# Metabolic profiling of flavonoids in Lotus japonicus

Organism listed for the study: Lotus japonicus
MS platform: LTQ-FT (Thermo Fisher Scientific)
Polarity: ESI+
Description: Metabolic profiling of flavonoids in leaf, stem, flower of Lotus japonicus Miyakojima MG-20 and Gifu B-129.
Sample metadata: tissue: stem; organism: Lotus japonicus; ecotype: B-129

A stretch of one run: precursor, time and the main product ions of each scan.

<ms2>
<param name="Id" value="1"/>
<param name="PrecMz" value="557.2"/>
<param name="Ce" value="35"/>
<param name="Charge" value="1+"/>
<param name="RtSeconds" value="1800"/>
<mz>540.1 377.8 261.8 541.0 244.0 378.8 341.0 520.9</mz>
<RelativeIntensity>100 53 16 15 11 4 3 3</RelativeIntensity>
</ms2>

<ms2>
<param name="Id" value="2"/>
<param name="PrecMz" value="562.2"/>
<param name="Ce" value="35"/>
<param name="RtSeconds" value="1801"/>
<mz>446.1 400.0 447.1 401.0 399.1 282.0 428.1 544.1 474.4 474.8 429.1 475.2 475.4 545.1 402.0 543.7 448.3 481.0</mz>
<RelativeIntensity>100 95 26 19 16 15 11 10 7 6 5 4 4 3 3 3 2 2</RelativeIntensity>
</ms2>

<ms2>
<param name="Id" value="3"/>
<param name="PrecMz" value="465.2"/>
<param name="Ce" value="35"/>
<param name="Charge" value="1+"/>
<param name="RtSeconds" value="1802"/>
<mz>303.0 304.0</mz>
<RelativeIntensity>100 16</RelativeIntensity>
</ms2>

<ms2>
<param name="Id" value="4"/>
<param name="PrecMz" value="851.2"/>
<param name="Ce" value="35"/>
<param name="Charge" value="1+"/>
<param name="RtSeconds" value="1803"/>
<mz>705.0 706.1 419.0 707.1 420.1 419.9</mz>
<RelativeIntensity>100 34 31 9 4 3</RelativeIntensity>
</ms2>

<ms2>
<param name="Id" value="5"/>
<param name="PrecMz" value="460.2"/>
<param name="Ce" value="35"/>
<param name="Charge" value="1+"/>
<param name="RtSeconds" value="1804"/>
<mz>262.9 280.7 165.0 263.9 165.9 442.6 279.6 442.2 264.2 424.8 440.9 281.7</mz>
<RelativeIntensity>100 90 76 4 3 3 3 3 3 2 2 2</RelativeIntensity>
</ms2>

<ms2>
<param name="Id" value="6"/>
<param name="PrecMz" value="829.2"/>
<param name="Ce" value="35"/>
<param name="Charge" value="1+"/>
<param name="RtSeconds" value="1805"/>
<mz>433.0 287.0 594.9</mz>
<RelativeIntensity>100 98 3</RelativeIntensity>
</ms2>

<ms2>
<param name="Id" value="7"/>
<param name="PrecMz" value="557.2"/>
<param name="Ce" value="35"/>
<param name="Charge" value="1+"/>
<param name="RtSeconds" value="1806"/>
<mz>540.0 377.7 377.9 541.0 261.8 244.0 378.7 160.0</mz>
<RelativeIntensity>100 44 44 16 15 10 4 3</RelativeIntensity>
</ms2>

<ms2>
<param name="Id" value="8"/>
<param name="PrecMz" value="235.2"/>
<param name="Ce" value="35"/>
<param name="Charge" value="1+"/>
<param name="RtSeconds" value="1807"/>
<mz>86.0 87.0 213.8 213.9</mz>
<RelativeIntensity>100 8 3 2</RelativeIntensity>
</ms2>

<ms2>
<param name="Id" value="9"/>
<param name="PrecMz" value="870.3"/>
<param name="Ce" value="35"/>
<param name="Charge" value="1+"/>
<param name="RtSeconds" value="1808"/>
<mz>438.0 439.0 287.0 432.9 276.1 258.0</mz>
<RelativeIntensity>100 15 9 5 3 2</RelativeIntensity>
</ms2>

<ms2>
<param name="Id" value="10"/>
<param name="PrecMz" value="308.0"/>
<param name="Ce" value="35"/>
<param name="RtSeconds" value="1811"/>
<mz>279.9 243.9 265.8 201.9 244.9 185.0 209.0 174.9 280.9 208.0 266.8 289.0 216.0 179.8 261.0 202.9 209.9 237.9</mz>
<RelativeIntensity>100 95 70 40 27 18 14 13 11 9 7 6 4 3 3 3 3 3</RelativeIntensity>
</ms2>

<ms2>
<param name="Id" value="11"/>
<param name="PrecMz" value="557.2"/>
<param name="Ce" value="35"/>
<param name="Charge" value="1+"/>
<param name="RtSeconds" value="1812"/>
<mz>540.0 377.7 541.0 261.8 244.0 378.8 471.5 462.4 245.1 462.1 159.9 474.6 539.3 262.9</mz>
<RelativeIntensity>100 53 18 18 12 7 4 4 3 3 2 2 2 2</RelativeIntensity>
</ms2>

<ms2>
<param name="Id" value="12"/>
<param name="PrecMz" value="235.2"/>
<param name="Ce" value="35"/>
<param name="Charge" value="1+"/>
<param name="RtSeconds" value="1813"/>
<mz>86.0 87.0</mz>
<RelativeIntensity>100 5</RelativeIntensity>
</ms2>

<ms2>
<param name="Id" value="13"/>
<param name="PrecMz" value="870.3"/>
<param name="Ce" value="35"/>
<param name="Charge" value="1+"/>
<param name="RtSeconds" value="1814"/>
<mz>438.0 439.0 287.0 432.9 433.1 276.0</mz>
<RelativeIntensity>100 16 9 6 4 4</RelativeIntensity>
</ms2>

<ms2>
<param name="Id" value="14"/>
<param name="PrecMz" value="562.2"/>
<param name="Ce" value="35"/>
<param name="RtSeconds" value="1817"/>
<mz>400.0 446.0 447.1 401.1 282.1 428.1 544.0 474.2 474.7 475.2 545.0 512.4 475.5 283.9 448.1 429.1 303.0 184.9</mz>
<RelativeIntensity>100 88 19 15 14 10 7 5 3 3 3 3 3 3 3 3 2 2</RelativeIntensity>
</ms2>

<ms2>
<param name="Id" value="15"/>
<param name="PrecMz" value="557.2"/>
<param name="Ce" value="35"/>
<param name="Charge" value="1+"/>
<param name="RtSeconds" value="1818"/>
<mz>540.0 377.7 261.8 244.0 541.0 378.7 504.0 379.1 444.0 394.8 262.8 225.9</mz>
<RelativeIntensity>100 57 20 15 14 6 5 3 2 2 2 2</RelativeIntensity>
</ms2>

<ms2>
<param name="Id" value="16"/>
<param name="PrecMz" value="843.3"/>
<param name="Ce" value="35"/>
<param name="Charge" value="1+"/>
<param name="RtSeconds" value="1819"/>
<mz>432.9 287.0 824.8 594.9 303.0 832.8 410.9 477.7 478.0 514.1 491.2 572.2 824.3 579.0 594.0 592.6 823.3 738.7</mz>
<RelativeIntensity>100 88 12 8 8 7 7 6 6 5 4 4 4 4 4 4 3 3</RelativeIntensity>
</ms2>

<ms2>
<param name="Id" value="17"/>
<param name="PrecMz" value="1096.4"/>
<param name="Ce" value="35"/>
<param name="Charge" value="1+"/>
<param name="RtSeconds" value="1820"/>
<mz>557.0 540.0 377.9 810.3 916.8 916.5 557.9 541.1 754.5 810.8 556.0 556.2 539.1 811.0 754.3 952.3 933.7</mz>
<RelativeIntensity>100 43 19 7 7 7 6 4 4 4 3 3 3 3 2 2 2</RelativeIntensity>
</ms2>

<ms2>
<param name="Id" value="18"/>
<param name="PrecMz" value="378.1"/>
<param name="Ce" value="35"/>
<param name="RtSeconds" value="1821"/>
<mz>309.9 308.9 261.8 310.8 244.0 307.9 184.9 243.1</mz>
<RelativeIntensity>100 13 12 11 6 4 3 2</RelativeIntensity>
</ms2>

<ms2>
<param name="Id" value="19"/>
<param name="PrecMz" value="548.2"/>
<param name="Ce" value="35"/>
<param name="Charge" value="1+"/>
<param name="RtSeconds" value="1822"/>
<mz>349.0 351.0 350.0 366.8 333.0 513.0 366.5 242.9 371.9 330.8 331.0</mz>
<RelativeIntensity>100 26 7 4 3 3 3 3 3 3 3</RelativeIntensity>
</ms2>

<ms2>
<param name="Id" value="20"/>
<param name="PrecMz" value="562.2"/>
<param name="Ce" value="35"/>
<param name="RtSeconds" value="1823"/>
<mz>446.1 400.0 447.1 282.0 401.1 428.1 544.1 474.1 474.8 402.1 545.0 448.1 512.1 545.2 429.1</mz>
<RelativeIntensity>100 68 22 15 13 8 7 3 3 3 3 3 2 2 2</RelativeIntensity>
</ms2>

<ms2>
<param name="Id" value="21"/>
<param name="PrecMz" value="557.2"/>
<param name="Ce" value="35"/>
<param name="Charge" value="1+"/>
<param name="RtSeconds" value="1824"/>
<mz>540.0 377.8 261.8 504.0 243.9 541.0 378.8 443.9 505.0 309.9 158.0 468.1 245.0 310.1</mz>
<RelativeIntensity>100 53 20 13 13 12 5 3 3 3 2 2 2 2</RelativeIntensity>
</ms2>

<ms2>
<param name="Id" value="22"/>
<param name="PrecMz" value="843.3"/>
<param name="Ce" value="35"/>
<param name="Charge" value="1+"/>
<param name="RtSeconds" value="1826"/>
<mz>287.0 433.0 824.9 594.8 478.1 592.8 832.9 593.9 489.0 834.0 819.7 824.2 738.4 393.0 680.8 833.3 666.1 767.4</mz>
<RelativeIntensity>100 97 21 15 5 5 4 4 3 3 3 3 3 3 3 3 3 2</RelativeIntensity>
</ms2>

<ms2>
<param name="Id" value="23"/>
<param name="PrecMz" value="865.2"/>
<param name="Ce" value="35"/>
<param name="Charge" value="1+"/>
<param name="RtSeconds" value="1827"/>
<mz>719.1 720.1 433.1 721.2 721.0 434.1</mz>
<RelativeIntensity>100 31 26 6 6 4</RelativeIntensity>
</ms2>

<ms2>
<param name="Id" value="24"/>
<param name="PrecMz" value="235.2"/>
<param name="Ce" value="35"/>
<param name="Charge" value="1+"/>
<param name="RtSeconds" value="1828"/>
<mz>85.9 86.9</mz>
<RelativeIntensity>100 6</RelativeIntensity>
</ms2>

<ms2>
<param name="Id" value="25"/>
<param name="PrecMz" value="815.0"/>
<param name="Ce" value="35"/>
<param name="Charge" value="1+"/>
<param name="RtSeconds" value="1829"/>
<mz>439.9 437.9 441.9 533.9 345.9 343.9 438.9 531.8 241.9 440.9 457.5 440.7 457.6 619.0 455.5 243.9 616.9 455.1</mz>
<RelativeIntensity>100 76 18 15 15 14 13 10 10 8 6 6 6 6 5 4 4 4</RelativeIntensity>
</ms2>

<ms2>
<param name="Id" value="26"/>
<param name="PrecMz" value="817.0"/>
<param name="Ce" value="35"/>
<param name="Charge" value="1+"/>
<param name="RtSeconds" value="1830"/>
<mz>439.8 441.9 437.9 345.9 440.9 438.9 533.8 347.9 443.9 241.9 619.1 242.1 343.9 457.7 443.0 621.2 457.3 459.6</mz>
<RelativeIntensity>100 72 47 24 21 14 13 12 12 10 8 8 8 7 7 7 7 6</RelativeIntensity>
</ms2>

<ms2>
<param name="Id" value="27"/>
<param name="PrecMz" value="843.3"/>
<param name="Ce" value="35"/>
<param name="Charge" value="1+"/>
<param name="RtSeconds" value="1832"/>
<mz>433.0 287.0 680.9 824.9 594.8 824.7 392.9 833.3 818.8 594.1 534.9 738.4 738.8 592.9 832.9 697.0 819.3 592.6</mz>
<RelativeIntensity>100 83 39 18 16 15 5 4 3 3 3 3 3 2 2 2 2 2</RelativeIntensity>
</ms2>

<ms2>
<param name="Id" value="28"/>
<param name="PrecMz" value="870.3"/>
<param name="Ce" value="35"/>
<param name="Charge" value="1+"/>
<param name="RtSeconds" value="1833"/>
<mz>438.1 439.1 287.0 433.0 722.2 276.0 722.0 276.2 420.3 420.0 258.0</mz>
<RelativeIntensity>100 17 6 6 4 4 4 3 2 2 2</RelativeIntensity>
</ms2>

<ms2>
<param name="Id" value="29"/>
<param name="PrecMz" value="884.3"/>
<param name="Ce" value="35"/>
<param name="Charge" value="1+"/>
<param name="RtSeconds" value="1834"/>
<mz>452.1 453.1 290.0 272.0 287.0 432.9 434.0 578.9</mz>
<RelativeIntensity>100 14 6 3 3 3 2 2</RelativeIntensity>
</ms2>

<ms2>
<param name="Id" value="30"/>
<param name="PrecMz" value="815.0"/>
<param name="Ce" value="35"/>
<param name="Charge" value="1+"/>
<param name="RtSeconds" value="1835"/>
<mz>439.9 437.9 441.9 343.9 438.9 531.8 345.9 440.9 242.0 533.8 534.0 619.0 617.0 244.0 533.6 457.6 618.7 341.9</mz>
<RelativeIntensity>100 81 26 20 17 14 14 13 12 11 11 7 7 6 6 5 5 5</RelativeIntensity>
</ms2>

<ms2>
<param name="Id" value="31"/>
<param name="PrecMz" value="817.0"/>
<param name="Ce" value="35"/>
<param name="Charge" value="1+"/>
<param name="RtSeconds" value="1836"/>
<mz>439.9 441.9 438.0 437.7 345.9 440.9 533.7 343.9 347.9 241.8 531.9 242.0 457.6 438.9 444.0 535.9 535.7 619.0</mz>
<RelativeIntensity>100 48 39 28 19 17 13 10 10 8 7 7 6 6 6 6 6 5</RelativeIntensity>
</ms2>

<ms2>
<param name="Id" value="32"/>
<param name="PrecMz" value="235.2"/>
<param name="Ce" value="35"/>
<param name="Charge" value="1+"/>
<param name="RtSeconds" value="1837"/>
<mz>85.9 86.9</mz>
<RelativeIntensity>100 5</RelativeIntensity>
</ms2>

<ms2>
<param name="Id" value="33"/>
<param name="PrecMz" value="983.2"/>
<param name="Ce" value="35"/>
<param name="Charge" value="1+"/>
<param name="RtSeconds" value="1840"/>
<mz>503.0 504.0 501.0</mz>
<RelativeIntensity>100 6 3</RelativeIntensity>
</ms2>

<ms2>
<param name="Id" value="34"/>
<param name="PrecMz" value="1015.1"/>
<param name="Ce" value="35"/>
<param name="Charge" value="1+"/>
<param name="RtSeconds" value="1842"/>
<mz>691.0 852.7 534.9 853.7 692.0 850.8 696.9 432.9 851.8 535.9 690.0 688.9 444.8 373.0 433.9 689.2 697.8 469.0</mz>
<RelativeIntensity>100 95 32 30 27 11 11 10 9 8 5 5 3 3 3 3 3 3</RelativeIntensity>
</ms2>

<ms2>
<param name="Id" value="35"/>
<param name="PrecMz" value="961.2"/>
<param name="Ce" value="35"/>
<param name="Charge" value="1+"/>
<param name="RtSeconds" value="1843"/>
<mz>319.0 480.9 480.5 719.7 890.9 765.8 928.7 900.5 941.0 890.6 739.5 655.3 811.7 943.0 319.5 934.1 933.2 934.5</mz>
<RelativeIntensity>100 50 20 5 4 4 4 4 3 3 3 3 2 2 2 2 2 2</RelativeIntensity>
</ms2>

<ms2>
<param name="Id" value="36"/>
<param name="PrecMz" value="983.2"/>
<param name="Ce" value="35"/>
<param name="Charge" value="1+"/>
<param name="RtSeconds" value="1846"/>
<mz>503.0 504.1 740.9</mz>
<RelativeIntensity>100 3 2</RelativeIntensity>
</ms2>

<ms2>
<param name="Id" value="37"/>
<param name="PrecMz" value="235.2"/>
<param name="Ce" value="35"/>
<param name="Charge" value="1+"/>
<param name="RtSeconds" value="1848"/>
<mz>85.9 86.9</mz>
<RelativeIntensity>100 7</RelativeIntensity>
</ms2>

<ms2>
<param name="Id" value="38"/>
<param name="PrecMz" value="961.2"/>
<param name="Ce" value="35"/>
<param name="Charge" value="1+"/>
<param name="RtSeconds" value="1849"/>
<mz>319.0 480.9 945.9 839.6</mz>
<RelativeIntensity>100 33 4 2</RelativeIntensity>
</ms2>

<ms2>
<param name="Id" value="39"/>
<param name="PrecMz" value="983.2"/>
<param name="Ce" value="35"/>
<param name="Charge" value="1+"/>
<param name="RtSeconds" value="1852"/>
<mz>503.1 740.8 504.0</mz>
<RelativeIntensity>100 3 3</RelativeIntensity>
</ms2>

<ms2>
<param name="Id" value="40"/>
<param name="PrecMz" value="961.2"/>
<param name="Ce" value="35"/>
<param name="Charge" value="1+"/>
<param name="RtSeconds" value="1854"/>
<mz>318.9 480.8 937.6 938.9 936.8 641.8 273.5 679.3 942.0 739.9 316.9 932.2</mz>
<RelativeIntensity>100 38 4 3 3 3 2 2 2 2 2 2</RelativeIntensity>
</ms2>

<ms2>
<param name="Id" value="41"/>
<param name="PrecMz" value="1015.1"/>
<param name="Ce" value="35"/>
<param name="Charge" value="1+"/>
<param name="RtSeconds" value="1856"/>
<mz>852.7 690.9 853.7 534.8 691.9 433.0 689.9 851.7 696.9 689.0 850.6 851.0 535.8 536.0 456.9 372.9 444.9 850.3</mz>
<RelativeIntensity>100 92 36 34 32 11 8 8 8 7 6 5 5 5 4 4 4 4</RelativeIntensity>
</ms2>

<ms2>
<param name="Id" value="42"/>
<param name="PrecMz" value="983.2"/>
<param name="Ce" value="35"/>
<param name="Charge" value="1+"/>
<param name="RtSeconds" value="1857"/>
<mz>503.0 504.0 500.9</mz>
<RelativeIntensity>100 6 2</RelativeIntensity>
</ms2>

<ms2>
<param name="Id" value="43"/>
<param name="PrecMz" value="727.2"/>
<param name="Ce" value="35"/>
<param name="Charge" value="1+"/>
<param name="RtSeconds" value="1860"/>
<mz>432.9 287.0 594.8 449.0</mz>
<RelativeIntensity>100 47 36 3</RelativeIntensity>
</ms2>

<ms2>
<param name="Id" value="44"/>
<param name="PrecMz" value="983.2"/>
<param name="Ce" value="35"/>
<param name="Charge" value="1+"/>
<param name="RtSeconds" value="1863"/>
<mz>503.0 504.1 501.0 820.9 820.7</mz>
<RelativeIntensity>100 6 3 2 2</RelativeIntensity>
</ms2>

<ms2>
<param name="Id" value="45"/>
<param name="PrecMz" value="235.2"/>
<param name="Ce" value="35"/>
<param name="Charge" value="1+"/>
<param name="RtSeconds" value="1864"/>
<mz>86.0 87.0</mz>
<RelativeIntensity>100 8</RelativeIntensity>
</ms2>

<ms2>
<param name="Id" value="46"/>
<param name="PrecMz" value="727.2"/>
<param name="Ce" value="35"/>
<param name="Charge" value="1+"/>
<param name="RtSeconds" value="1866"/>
<mz>433.0 287.0 594.8</mz>
<RelativeIntensity>100 48 38</RelativeIntensity>
</ms2>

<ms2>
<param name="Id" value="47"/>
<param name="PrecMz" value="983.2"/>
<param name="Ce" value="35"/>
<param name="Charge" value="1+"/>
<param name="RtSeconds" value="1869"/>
<mz>503.0 504.0 740.9</mz>
<RelativeIntensity>100 9 2</RelativeIntensity>
</ms2>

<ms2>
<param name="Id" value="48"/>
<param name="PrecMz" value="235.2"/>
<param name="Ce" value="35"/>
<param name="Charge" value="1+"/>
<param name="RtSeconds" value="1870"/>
<mz>86.0 87.0</mz>
<RelativeIntensity>100 6</RelativeIntensity>
</ms2>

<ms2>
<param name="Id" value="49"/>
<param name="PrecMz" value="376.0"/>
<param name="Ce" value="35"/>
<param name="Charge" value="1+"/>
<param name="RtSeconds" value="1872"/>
<mz>307.9 308.9</mz>
<RelativeIntensity>100 8</RelativeIntensity>
</ms2>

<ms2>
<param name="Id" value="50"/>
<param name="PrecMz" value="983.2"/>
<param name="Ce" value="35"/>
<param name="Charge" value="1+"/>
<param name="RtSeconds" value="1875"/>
<mz>503.0 504.0 740.9 741.4</mz>
<RelativeIntensity>100 7 2 2</RelativeIntensity>
</ms2>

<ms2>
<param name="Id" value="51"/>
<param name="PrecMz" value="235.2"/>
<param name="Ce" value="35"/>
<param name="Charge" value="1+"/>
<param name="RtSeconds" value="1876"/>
<mz>85.9 87.0</mz>
<RelativeIntensity>100 6</RelativeIntensity>
</ms2>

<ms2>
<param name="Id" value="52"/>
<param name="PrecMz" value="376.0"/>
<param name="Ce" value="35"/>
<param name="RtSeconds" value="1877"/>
<mz>307.8 308.9</mz>
<RelativeIntensity>100 12</RelativeIntensity>
</ms2>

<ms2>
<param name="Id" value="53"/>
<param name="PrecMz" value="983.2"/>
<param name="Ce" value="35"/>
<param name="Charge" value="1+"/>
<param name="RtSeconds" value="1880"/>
<mz>503.1 504.0 740.7 501.1</mz>
<RelativeIntensity>100 6 3 2</RelativeIntensity>
</ms2>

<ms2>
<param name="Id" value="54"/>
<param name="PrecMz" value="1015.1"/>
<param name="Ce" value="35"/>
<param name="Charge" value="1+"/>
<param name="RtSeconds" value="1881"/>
<mz>691.0 852.7 692.0 853.7 534.9 850.7 696.9 536.0 689.0 689.9 851.6</mz>
<RelativeIntensity>100 74 29 25 21 9 6 5 5 4 4</RelativeIntensity>
</ms2>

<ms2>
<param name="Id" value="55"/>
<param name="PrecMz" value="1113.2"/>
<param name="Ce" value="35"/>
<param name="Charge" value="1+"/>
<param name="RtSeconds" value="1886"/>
<mz>633.1 487.0 503.1 634.1 870.9</mz>
<RelativeIntensity>100 9 4 3 2</RelativeIntensity>
</ms2>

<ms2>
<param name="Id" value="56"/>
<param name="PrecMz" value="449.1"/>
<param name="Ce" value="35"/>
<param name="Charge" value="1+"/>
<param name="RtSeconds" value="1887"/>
<mz>303.0 304.0</mz>
<RelativeIntensity>100 14</RelativeIntensity>
</ms2>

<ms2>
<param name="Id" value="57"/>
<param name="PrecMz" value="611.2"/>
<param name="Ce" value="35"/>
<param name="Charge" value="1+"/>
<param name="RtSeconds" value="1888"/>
<mz>448.9 303.0 449.9 465.0 304.1</mz>
<RelativeIntensity>100 26 8 4 3</RelativeIntensity>
</ms2>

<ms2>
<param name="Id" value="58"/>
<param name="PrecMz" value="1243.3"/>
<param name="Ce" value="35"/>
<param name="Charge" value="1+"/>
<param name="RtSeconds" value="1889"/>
<mz>633.1 487.0 634.0</mz>
<RelativeIntensity>100 15 15</RelativeIntensity>
</ms2>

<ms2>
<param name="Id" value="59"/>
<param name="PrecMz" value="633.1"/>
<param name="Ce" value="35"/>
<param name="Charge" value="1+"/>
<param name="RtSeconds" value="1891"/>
<mz>487.1 488.1 489.0 557.9</mz>
<RelativeIntensity>100 20 3 2</RelativeIntensity>
</ms2>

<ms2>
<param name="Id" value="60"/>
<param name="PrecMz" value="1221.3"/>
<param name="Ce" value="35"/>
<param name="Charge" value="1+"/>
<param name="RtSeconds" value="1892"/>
<mz>609.9 610.8 609.0 609.3 610.3 448.8 608.7 478.1 459.9 1135.5 591.7 753.1 592.1 1057.2 1056.9 1136.0 611.8 611.9</mz>
<RelativeIntensity>100 72 70 59 49 30 26 21 12 11 11 10 9 9 9 9 8 7</RelativeIntensity>
</ms2>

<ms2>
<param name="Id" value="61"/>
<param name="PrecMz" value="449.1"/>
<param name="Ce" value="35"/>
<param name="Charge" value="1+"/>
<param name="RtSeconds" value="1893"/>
<mz>303.0 304.0</mz>
<RelativeIntensity>100 11</RelativeIntensity>
</ms2>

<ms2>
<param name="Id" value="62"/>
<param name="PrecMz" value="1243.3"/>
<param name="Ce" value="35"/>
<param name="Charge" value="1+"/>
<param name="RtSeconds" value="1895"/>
<mz>633.0 487.0 634.0</mz>
<RelativeIntensity>100 16 13</RelativeIntensity>
</ms2>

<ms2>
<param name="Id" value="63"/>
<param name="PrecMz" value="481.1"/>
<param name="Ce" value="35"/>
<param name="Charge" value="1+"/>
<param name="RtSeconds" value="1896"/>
<mz>319.0 358.9 320.0</mz>
<RelativeIntensity>100 6 5</RelativeIntensity>
</ms2>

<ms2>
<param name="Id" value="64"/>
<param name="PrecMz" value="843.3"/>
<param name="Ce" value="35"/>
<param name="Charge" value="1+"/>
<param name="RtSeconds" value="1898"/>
<mz>287.0 433.0 288.0 479.9 594.9 832.8 833.3 319.0 434.1 433.8 595.2 593.9 826.2 824.0 318.8 697.3 710.8 825.1</mz>
<RelativeIntensity>100 84 8 8 7 5 5 5 4 4 4 4 4 3 3 3 3 3</RelativeIntensity>
</ms2>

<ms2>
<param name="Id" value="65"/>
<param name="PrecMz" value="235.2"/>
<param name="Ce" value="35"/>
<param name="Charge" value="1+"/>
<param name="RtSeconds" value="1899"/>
<mz>86.0 87.0</mz>
<RelativeIntensity>100 6</RelativeIntensity>
</ms2>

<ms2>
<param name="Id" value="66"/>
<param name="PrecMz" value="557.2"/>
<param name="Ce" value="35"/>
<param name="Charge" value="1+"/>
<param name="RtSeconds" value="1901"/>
<mz>540.0 378.0 520.0 537.9 541.0 541.2 521.0 484.0 378.8 471.8 537.6 379.1 418.0 502.0 471.5 259.8 260.1 462.1</mz>
<RelativeIntensity>100 77 21 11 10 10 6 5 4 4 4 4 3 3 3 3 3 3</RelativeIntensity>
</ms2>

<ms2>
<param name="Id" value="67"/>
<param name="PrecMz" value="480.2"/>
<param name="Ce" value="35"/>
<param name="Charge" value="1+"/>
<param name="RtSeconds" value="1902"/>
<mz>319.0 358.9 341.0 299.9 323.1 192.9 235.0 360.0 359.8 329.0 439.8 359.6 282.0 310.9 437.8 311.1 175.0 342.0</mz>
<RelativeIntensity>100 38 22 11 8 6 5 4 4 4 4 4 4 3 3 3 3 3</RelativeIntensity>
</ms2>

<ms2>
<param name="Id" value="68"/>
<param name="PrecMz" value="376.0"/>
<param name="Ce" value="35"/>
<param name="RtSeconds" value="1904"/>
<mz>307.9 308.9</mz>
<RelativeIntensity>100 14</RelativeIntensity>
</ms2>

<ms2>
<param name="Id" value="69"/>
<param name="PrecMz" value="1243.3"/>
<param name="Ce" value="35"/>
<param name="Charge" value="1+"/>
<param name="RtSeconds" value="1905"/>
<mz>633.1 634.1 487.0</mz>
<RelativeIntensity>100 22 15</RelativeIntensity>
</ms2>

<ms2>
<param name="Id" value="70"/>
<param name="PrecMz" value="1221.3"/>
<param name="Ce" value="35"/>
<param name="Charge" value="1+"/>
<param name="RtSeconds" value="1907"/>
<mz>609.2 611.0 610.0 608.9 610.5 448.9 1183.6 842.2 895.9 1057.7 880.2 1201.0 345.2 460.9 477.9 817.2 606.4 733.2</mz>
<RelativeIntensity>100 82 75 56 30 27 19 16 14 13 12 12 11 10 10 9 9 9</RelativeIntensity>
</ms2>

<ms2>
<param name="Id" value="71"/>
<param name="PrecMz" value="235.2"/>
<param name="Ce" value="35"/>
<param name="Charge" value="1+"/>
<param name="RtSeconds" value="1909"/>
<mz>85.9 86.9</mz>
<RelativeIntensity>100 5</RelativeIntensity>
</ms2>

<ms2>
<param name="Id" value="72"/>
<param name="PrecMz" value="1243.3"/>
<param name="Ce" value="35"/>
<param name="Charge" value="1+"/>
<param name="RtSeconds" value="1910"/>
<mz>633.1 634.1 487.0 488.0</mz>
<RelativeIntensity>100 20 19 2</RelativeIntensity>
</ms2>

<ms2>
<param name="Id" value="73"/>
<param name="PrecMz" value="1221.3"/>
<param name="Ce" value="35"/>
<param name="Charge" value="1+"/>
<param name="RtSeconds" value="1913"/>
<mz>609.2 610.9 449.0 610.3 610.0 1203.3 609.7 1204.7 1073.3 611.4 935.1 1203.6 1059.0 1041.1 591.0 1204.2 687.1 1058.2</mz>
<RelativeIntensity>100 92 58 43 41 15 15 12 11 10 9 9 8 8 8 8 7 7</RelativeIntensity>
</ms2>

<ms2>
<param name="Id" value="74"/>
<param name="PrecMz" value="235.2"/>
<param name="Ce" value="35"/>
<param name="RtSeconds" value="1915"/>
<mz>85.9 86.9</mz>
<RelativeIntensity>100 6</RelativeIntensity>
</ms2>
